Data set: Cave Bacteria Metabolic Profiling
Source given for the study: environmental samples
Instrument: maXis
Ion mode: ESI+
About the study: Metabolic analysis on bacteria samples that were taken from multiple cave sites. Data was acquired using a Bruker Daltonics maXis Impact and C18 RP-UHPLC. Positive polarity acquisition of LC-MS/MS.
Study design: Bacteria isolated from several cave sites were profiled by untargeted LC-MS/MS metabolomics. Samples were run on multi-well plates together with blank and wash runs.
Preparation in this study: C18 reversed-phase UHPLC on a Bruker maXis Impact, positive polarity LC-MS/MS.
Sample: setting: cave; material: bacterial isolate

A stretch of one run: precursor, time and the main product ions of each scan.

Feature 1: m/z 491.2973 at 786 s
113.0491:21 123.0772:19 141.0937:21 195.0307:17 224.0935:20 289.0186:21 326.1823:19 445.2930:21 488.3655:20 491.3015:100

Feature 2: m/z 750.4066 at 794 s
190.9104:4 362.8534:4 373.2297:4 693.3437:5 709.3787:100 709.8215:4 710.3824:51 711.3776:40 712.3910:14 713.5139:4

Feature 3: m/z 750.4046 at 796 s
86.1179:6 146.9182:5 301.2240:10 327.2309:7 708.9303:6 709.3789:100 710.3812:48 711.3793:46 712.3801:11 713.3843:9

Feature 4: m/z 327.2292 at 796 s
115.9636:20 192.8722:14 210.8795:16 215.8889:16 217.8863:10 233.9007:21 234.9021:11 251.9049:18 267.1257:10 327.2295:100

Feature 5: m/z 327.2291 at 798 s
115.9619:17 158.9662:14 192.8712:12 212.8806:13 215.8887:20 217.8815:12 233.8973:14 235.8909:12 325.2143:35 327.2289:100

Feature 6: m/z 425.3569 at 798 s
152.9862:10 155.0175:14 170.9918:15 176.9815:13 199.0303:10 205.0237:11 245.0890:13 359.2089:11 423.1432:13 425.3589:100

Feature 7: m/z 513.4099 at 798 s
169.9774:8 256.2590:11 283.2601:22 287.2635:9 299.1956:11 343.1256:9 343.2285:11 373.2334:10 374.2364:8 513.4133:100

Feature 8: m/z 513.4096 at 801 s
101.0690:8 138.0570:8 218.0227:8 255.0655:8 283.2639:16 285.0709:9 297.1851:13 317.2188:9 361.7864:8 513.4103:100

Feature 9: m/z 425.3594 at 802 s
152.9935:19 170.9973:20 176.9920:17 189.0053:18 190.9951:18 199.0285:21 201.0226:25 203.0242:19 343.1903:19 425.3586:100

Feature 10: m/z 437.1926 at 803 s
130.1600:12 158.9613:19 158.9914:11 184.8871:12 325.2204:13 369.2083:15 373.2288:11 399.2831:14 435.3207:28 437.1932:100

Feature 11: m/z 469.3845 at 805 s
183.0503:10 202.0320:12 214.2560:10 283.1346:10 333.0911:11 358.2037:12 401.1376:11 450.1595:10 467.5334:14 469.3806:100

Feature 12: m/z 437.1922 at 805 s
101.0731:11 189.0133:10 193.0782:11 205.0408:13 267.1085:21 327.2225:15 333.1872:11 369.1701:12 435.3312:20 437.1923:100

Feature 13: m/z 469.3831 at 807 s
140.0697:8 174.9948:7 240.9119:7 339.1786:7 341.1603:7 342.1798:9 426.2315:7 466.5266:6 467.5457:10 469.3850:100

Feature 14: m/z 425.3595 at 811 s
100.9692:12 154.9247:16 174.9848:13 184.9851:15 189.0065:18 213.0502:12 225.0404:12 360.2079:14 379.2133:14 425.3600:100

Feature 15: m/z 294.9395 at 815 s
115.9640:100 116.9763:27 117.9586:77 119.9549:33 133.9749:24 149.0972:13 180.1468:14 211.9408:26 213.9445:29 293.2187:14

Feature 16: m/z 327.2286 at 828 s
115.9671:11 133.0972:9 215.8868:12 220.8699:11 233.8973:16 235.8978:7 238.8786:8 261.8953:9 325.2113:14 327.2284:100

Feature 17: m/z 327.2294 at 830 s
192.8731:7 210.8855:7 212.8716:9 220.8652:11 230.8926:9 233.8990:10 238.8837:7 243.8870:12 325.2093:13 327.2293:100

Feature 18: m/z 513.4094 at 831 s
152.0827:9 176.9832:8 255.0561:8 256.2628:11 283.2635:21 284.2595:11 299.1933:9 353.2512:8 511.1348:9 513.4153:100

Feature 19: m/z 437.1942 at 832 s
117.9903:13 135.1230:15 159.1217:13 167.0282:13 199.0006:12 249.9393:13 255.0596:15 371.2242:12 390.3491:15 437.1903:100

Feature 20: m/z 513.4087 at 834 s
134.0231:11 158.9588:10 177.0466:11 188.0322:10 256.2640:18 318.7928:14 327.2233:13 329.2404:12 343.2248:13 513.4146:100

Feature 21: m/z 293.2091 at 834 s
88.0228:16 105.0666:18 115.9638:100 117.9590:47 119.9546:29 133.9734:18 136.0604:18 195.9614:15 231.1374:18 291.2665:16

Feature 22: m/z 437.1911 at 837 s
107.9674:13 130.1623:11 184.8901:11 273.0086:11 303.1168:13 327.2273:23 371.0706:14 371.1802:11 435.3297:12 437.1922:100

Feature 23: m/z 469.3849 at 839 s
107.9653:9 137.0685:8 218.0227:8 260.7797:8 305.1500:8 349.1831:9 385.2718:8 467.3339:10 467.5323:12 469.3842:100
